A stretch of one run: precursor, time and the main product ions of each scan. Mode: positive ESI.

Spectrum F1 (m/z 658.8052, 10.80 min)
Dominant, above 50% of base peak: 641.358 | Intermediate, 10-50%: 308.949 / 353.009 / 459.037 / 642.240 | Minor, below 10%: 315.004 / 493.900 / 553.100 / 581.269 / 597.325 / 604.804 / 638.324 / 639.038 / 639.345 / 640.287 / 641.581

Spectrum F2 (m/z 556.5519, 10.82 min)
Dominant, above 50% of base peak: 371.016 / 539.279 | Intermediate, 10-50%: 221.022 / 284.834 / 311.283 / 327.059 / 353.033 / 355.018 / 371.906 / 403.147 / 409.116 / 450.837 / 497.107 / 513.238 / 536.160 / 537.248 / 538.013 / 538.595 / 538.810 / 540.280 | Minor, below 10%: 207.022 / 225.240 / 232.865 / 256.022 / 257.221 / 283.257 / 299.741 / 300.986 / 326.867 / 367.116 / 370.655 / 503.209 / 510.138 / 512.053 / 529.086 / 534.306

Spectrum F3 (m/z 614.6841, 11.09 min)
Dominant, above 50% of base peak: 415.010 | Intermediate, 10-50%: 416.043 / 597.305 | Minor, below 10%: 220.955 / 327.064 / 373.002 / 502.230

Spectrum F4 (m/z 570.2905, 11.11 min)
Dominant, above 50% of base peak: 371.040 | Intermediate, 10-50%: 372.008 / 553.255 | Minor, below 10%: 283.011 / 554.281

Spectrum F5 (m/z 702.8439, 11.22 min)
Dominant, above 50% of base peak: 685.402 | Intermediate, 10-50%: 315.108 / 503.149 / 682.624 / 683.665 / 686.447 | Minor, below 10%: 270.947 / 308.997 / 353.007 / 415.078 / 504.123 / 597.409 / 641.396 / 684.310 / 684.679

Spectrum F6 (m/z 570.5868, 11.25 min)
Dominant, above 50% of base peak: 371.074 / 553.296 | Intermediate, 10-50%: 554.266 | Minor, below 10%: 176.972 / 221.022 / 314.987 / 326.999 / 372.018 / 521.272 / 551.134 / 552.209

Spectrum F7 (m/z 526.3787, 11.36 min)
Dominant, above 50% of base peak: 509.255 | Intermediate, 10-50%: 327.044 / 510.218 | Minor, below 10%: 315.074

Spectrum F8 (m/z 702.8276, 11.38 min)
Dominant, above 50% of base peak: 682.637 / 683.655 | Intermediate, 10-50%: 664.686 / 684.288 / 684.654 / 685.378 | Minor, below 10%: 287.277 / 301.210 / 309.085 / 335.000 / 493.311 / 503.195 / 506.587 / 523.116 / 605.290 / 643.481 / 646.545 / 650.429 / 657.317 / 665.312 / 665.658 / 666.532 / 667.483 / 685.609

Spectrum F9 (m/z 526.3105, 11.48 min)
Dominant, above 50% of base peak: 509.253 | Intermediate, 10-50%: 327.042 / 510.205 | Minor, below 10%: 148.116 / 161.057 / 171.075 / 176.960 / 238.971 / 265.035 / 270.957 / 327.999 / 398.246 / 409.082 / 409.778 / 426.894 / 439.112 / 451.241 / 481.016 / 484.051 / 490.260 / 495.034 / 508.253 / 510.385

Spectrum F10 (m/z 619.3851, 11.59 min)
Dominant, above 50% of base peak: 499.248 | Intermediate, 10-50%: 500.241 / 539.220 | Minor, below 10%: 455.124 / 501.203 / 515.259 / 599.372

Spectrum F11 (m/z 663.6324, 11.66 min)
Dominant, above 50% of base peak: 543.280 | Intermediate, 10-50%: 523.371 / 544.300 / 551.206 / 607.290 | Minor, below 10%: 489.178 / 499.256 / 545.306 / 552.200 / 608.375

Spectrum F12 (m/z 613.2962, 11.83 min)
Dominant, above 50% of base peak: 531.138 / 532.137 | Intermediate, 10-50%: 307.000 / 410.964 / 593.280 / 597.269 | Minor, below 10%: 307.808 / 397.012 / 461.125 / 513.117 / 526.073 / 530.400 / 531.745 / 533.094 / 596.096

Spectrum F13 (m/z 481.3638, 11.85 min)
Dominant, above 50% of base peak: 355.054 | Intermediate, 10-50%: 226.917 / 356.048 | Minor, below 10%: 228.884

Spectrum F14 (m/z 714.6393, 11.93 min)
Dominant, above 50% of base peak: 640.401 / 696.418 | Intermediate, 10-50%: 641.405 / 697.346 | Minor, below 10%: 310.100 / 622.417 / 623.375 / 694.446 / 695.732

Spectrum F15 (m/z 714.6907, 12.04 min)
Dominant, above 50% of base peak: 640.442 / 696.434 | Intermediate, 10-50%: 641.416 / 697.363 | Minor, below 10%: 310.034 / 365.993 / 622.315 / 623.440 / 638.461 / 694.524 / 695.389

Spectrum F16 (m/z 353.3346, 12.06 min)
Dominant, above 50% of base peak: 159.022 / 186.084 / 278.928 | Intermediate, 10-50%: 123.022 / 139.065 / 200.990 / 225.146 / 238.991 / 252.053 / 262.132 / 266.957 / 279.959 / 295.083 / 320.053 / 333.940 / 336.959

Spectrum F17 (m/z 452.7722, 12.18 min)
Dominant, above 50% of base peak: 312.245 | Intermediate, 10-50%: 310.259 / 313.204 / 435.138 | Minor, below 10%: 172.988 / 184.063 / 213.801 / 238.944 / 311.141 / 405.971 / 432.928 / 439.323

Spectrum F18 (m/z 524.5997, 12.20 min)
Dominant, above 50% of base peak: 313.130 / 359.026 | Intermediate, 10-50%: 154.920 / 176.979 / 228.995 / 244.866 / 268.987 / 283.102 / 360.106 / 379.190 / 409.074 / 410.930 / 411.785 / 423.121 / 435.920 / 439.828 / 442.713 / 450.243 / 451.186 / 463.373 / 476.994 / 477.913 / 478.713 / 479.020 / 479.234 / 480.085 / 483.114 / 485.053 / 489.182 / 500.553 / 505.230 / 506.023 / 506.316 / 507.176 / 507.574 / 514.536

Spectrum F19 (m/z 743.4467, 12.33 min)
Dominant, above 50% of base peak: 463.151 | Intermediate, 10-50%: 355.060 / 464.122 / 601.511 | Minor, below 10%: 602.456

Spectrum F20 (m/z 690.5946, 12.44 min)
Dominant, above 50% of base peak: 549.401 | Intermediate, 10-50%: 349.986 / 550.440 / 563.181 | Minor, below 10%: 335.996 / 577.244 / 671.404

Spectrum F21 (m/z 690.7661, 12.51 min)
Dominant, above 50% of base peak: 549.416 | Intermediate, 10-50%: 550.419 / 671.505 | Minor, below 10%: 463.111 / 672.521

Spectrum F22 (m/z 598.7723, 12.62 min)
Dominant, above 50% of base peak: 581.346 | Intermediate, 10-50%: 371.060 / 484.139 | Minor, below 10%: 220.956 / 327.164 / 342.981 / 425.161 / 466.218 / 485.203 / 578.300 / 579.257 / 580.301 / 580.822 / 582.409

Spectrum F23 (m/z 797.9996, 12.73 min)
Dominant, above 50% of base peak: 501.272 / 541.243 / 613.505 / 778.528 | Intermediate, 10-50%: 319.109 / 502.282 / 513.188 / 514.177 / 515.252 / 516.214 / 517.287 / 542.274 / 543.216 / 611.427 / 614.479 / 615.473 / 625.471 / 637.461 / 639.475 / 640.494 / 653.444 / 777.584 / 779.495 | Minor, below 10%: 317.077 / 335.061 / 499.206 / 539.278 / 543.332 / 621.474 / 623.459 / 627.475 / 638.482 / 655.378 / 759.496 / 776.623 / 791.588

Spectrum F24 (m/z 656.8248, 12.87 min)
Dominant, above 50% of base peak: 317.043 / 375.108 / 572.001 / 573.029 | Intermediate, 10-50%: 307.061 / 313.268 / 319.079 / 320.070 / 333.076 / 373.092 / 378.178 / 381.021 / 463.010 / 465.063 / 465.233 / 467.260 / 479.117 / 493.279 / 511.208 / 547.494 / 573.871 / 574.110 / 575.100 / 583.170 / 609.139 / 618.344 / 619.576 / 621.529 / 624.240 / 630.349 / 636.594 / 637.352 / 637.678 / 638.519 / 639.451 / 640.420

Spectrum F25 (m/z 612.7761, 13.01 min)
Dominant, above 50% of base peak: 255.096 / 283.154 / 595.415 | Intermediate, 10-50%: 300.968 / 339.084 / 360.179 / 366.651 / 371.044 / 377.142 / 397.122 / 429.134 / 436.861 / 445.225 / 447.991 / 464.123 / 465.092 / 467.138 / 468.102 / 483.023 / 483.391 / 498.001 / 498.231 / 499.074 / 525.070 / 530.977 / 545.224 / 550.252 / 555.449 / 566.203 / 581.386 / 592.370 / 592.919 / 593.309 / 594.458 / 596.357 / 602.866

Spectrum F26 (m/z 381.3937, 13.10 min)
Dominant, above 50% of base peak: 132.928 / 283.053 / 293.147 / 338.959 / 363.093 | Intermediate, 10-50%: 162.865 / 180.959 / 253.927 / 254.213 / 257.083 / 295.022 / 323.147 | Minor, below 10%: 238.954 / 298.049

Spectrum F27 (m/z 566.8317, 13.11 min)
Dominant, above 50% of base peak: 341.155 / 387.095 | Intermediate, 10-50%: 342.175 / 388.089 | Minor, below 10%: 386.048 / 386.664 / 415.014 / 416.980 / 507.080 / 546.497

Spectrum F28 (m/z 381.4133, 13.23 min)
Dominant, above 50% of base peak: 184.978 / 203.022 / 363.004 / 364.076 | Intermediate, 10-50%: 106.139 / 125.127 / 149.053 / 157.053 / 158.117 / 164.991 / 170.965 / 193.959 / 196.959 / 199.148 / 204.053 / 206.803 / 213.089 / 214.272 / 224.939 / 243.835 / 253.182 / 254.084 / 255.053 / 269.084 / 270.067 / 271.038 / 277.147 / 281.116 / 290.959 / 294.084 / 297.087 / 305.116 / 325.209 / 344.146 / 361.334 / 363.276

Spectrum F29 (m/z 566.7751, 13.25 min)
Dominant, above 50% of base peak: 341.194 / 387.087 | Intermediate, 10-50%: 284.216 / 311.184 / 312.184 / 342.229 / 388.065 | Minor, below 10%: 253.937 / 277.084 / 283.178 / 298.266 / 352.773 / 359.198 / 386.060 / 415.030 / 433.034 / 434.137 / 507.118 / 521.193 / 547.262 / 548.150 / 548.416 / 549.299

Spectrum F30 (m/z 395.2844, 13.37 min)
Dominant, above 50% of base peak: 311.096 / 377.132 | Intermediate, 10-50%: 251.057 / 252.050 / 253.074 / 269.089 / 270.082 / 271.078 / 293.060 / 307.090 / 312.055 / 325.082 / 378.124 | Minor, below 10%: 185.097 / 197.048 / 199.072 / 211.023 / 213.052 / 215.062 / 227.067 / 230.993 / 237.081 / 241.085 / 265.070 / 267.015 / 268.051 / 283.156 / 294.106 / 297.091 / 308.087 / 321.132 / 335.116 / 337.111 / 363.126 / 375.180

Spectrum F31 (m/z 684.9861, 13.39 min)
Dominant, above 50% of base peak: 666.694 | Intermediate, 10-50%: 648.685 / 667.617 | Minor, below 10%: 282.165 / 649.727

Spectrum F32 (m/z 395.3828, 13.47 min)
Dominant, above 50% of base peak: 311.083 / 377.166 | Intermediate, 10-50%: 251.057 / 269.014 / 293.100 / 307.085 / 325.193 / 376.004 / 378.161 | Minor, below 10%: 125.122 / 161.073 / 173.015 / 187.047 / 199.032 / 224.929 / 227.028 / 236.969 / 241.043 / 253.060 / 254.053 / 271.070 / 283.138 / 285.113 / 294.156 / 297.115 / 299.153 / 312.089 / 323.091 / 335.046 / 362.982 / 375.109

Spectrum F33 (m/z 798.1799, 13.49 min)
Dominant, above 50% of base peak: 541.286 / 613.463 | Intermediate, 10-50%: 319.131 / 501.238 / 502.263 / 542.276 / 614.466 / 615.443 | Minor, below 10%: 513.206 / 515.283 / 543.219 / 611.456 / 637.532 / 639.422 / 777.486 / 780.538 / 792.577

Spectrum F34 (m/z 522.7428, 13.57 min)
Dominant, above 50% of base peak: 270.257 / 298.245 | Intermediate, 10-50%: 271.175 / 299.277

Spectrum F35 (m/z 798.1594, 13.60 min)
Dominant, above 50% of base peak: 501.261 / 541.269 / 613.483 | Intermediate, 10-50%: 319.094 / 502.290 / 542.305 / 543.326 / 614.451 / 615.463 | Minor, below 10%: 513.263 / 515.258 / 611.521 / 637.466

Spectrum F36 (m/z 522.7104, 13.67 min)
Dominant, above 50% of base peak: 270.226 / 298.222 / 481.923 / 505.189 | Intermediate, 10-50%: 206.987 / 262.957 / 263.993 / 265.109 / 268.134 / 271.202 / 272.186 / 293.020 / 296.193 / 299.202 / 311.118 / 404.922 / 407.220 / 409.062 / 433.204 / 440.969 / 460.174 / 475.173 / 485.290 / 499.593 / 500.484 / 502.229 / 503.231 / 503.967 / 504.347 / 504.775 / 506.183 / 506.670 / 507.307 | Minor, below 10%: 366.989 / 400.166 / 487.020

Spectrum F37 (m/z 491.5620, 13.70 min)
Dominant, above 50% of base peak: 377.044 / 379.060 | Intermediate, 10-50%: 243.082 / 246.074 / 250.897 / 381.001 / 416.240 / 431.034 / 446.117 / 447.137 / 448.905 / 451.029 / 454.219 / 455.111 / 472.065 / 473.325 / 474.209 / 475.054 | Minor, below 10%: 223.134 / 244.116 / 261.085 / 269.334 / 276.899 / 320.069 / 334.978 / 345.793 / 351.022 / 358.959 / 371.113 / 394.897 / 427.084 / 433.105 / 436.063 / 470.969 / 471.173 / 472.381

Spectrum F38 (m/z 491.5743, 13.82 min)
Dominant, above 50% of base peak: 320.097 / 375.116 / 377.027 / 397.238 / 429.026 / 430.085 / 430.947 / 433.136 / 450.975 | Intermediate, 10-50%: 180.839 / 184.928 / 193.021 / 218.053 / 228.912 / 240.053 / 281.053 / 305.240 / 306.240 / 313.022 / 362.116 / 378.027 / 378.402 / 392.897 / 399.147 / 403.272 / 427.334 / 445.047 / 452.210 / 460.209 / 470.991 / 471.267 / 472.168 / 473.248 / 474.328 / 475.148 / 489.219

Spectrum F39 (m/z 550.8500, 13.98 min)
Dominant, above 50% of base peak: 298.230 | Intermediate, 10-50%: 264.090 / 299.195 | Minor, below 10%: 188.919 / 195.001 / 224.962 / 252.163 / 282.995 / 292.160 / 296.190 / 329.149 / 333.128 / 339.127 / 343.028 / 344.960 / 463.267 / 479.179 / 505.298 / 507.145 / 509.168 / 531.257 / 531.404

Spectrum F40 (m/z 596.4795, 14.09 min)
Dominant, above 50% of base peak: 227.063 / 577.301 / 579.379 | Intermediate, 10-50%: 248.968 / 253.144 / 254.729 / 273.067 / 284.807 / 285.135 / 327.030 / 341.927 / 342.980 / 355.084 / 379.245 / 406.835 / 425.375 / 463.065 / 477.291 / 481.255 / 483.213 / 492.236 / 510.075 / 512.135 / 513.979 / 523.131 / 525.235 / 535.279 / 537.182 / 538.991 / 550.399 / 551.196 / 555.210 / 576.341 / 576.556 / 578.087 / 578.440

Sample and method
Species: Fungi
Acquired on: amaZon X
Preparation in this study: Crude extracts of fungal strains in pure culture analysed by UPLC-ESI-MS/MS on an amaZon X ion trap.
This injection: method: UPLC-ESI-MS/MS, amaZon X; material: crude extract of pure fungal culture; setting: root endosphere isolate
Project: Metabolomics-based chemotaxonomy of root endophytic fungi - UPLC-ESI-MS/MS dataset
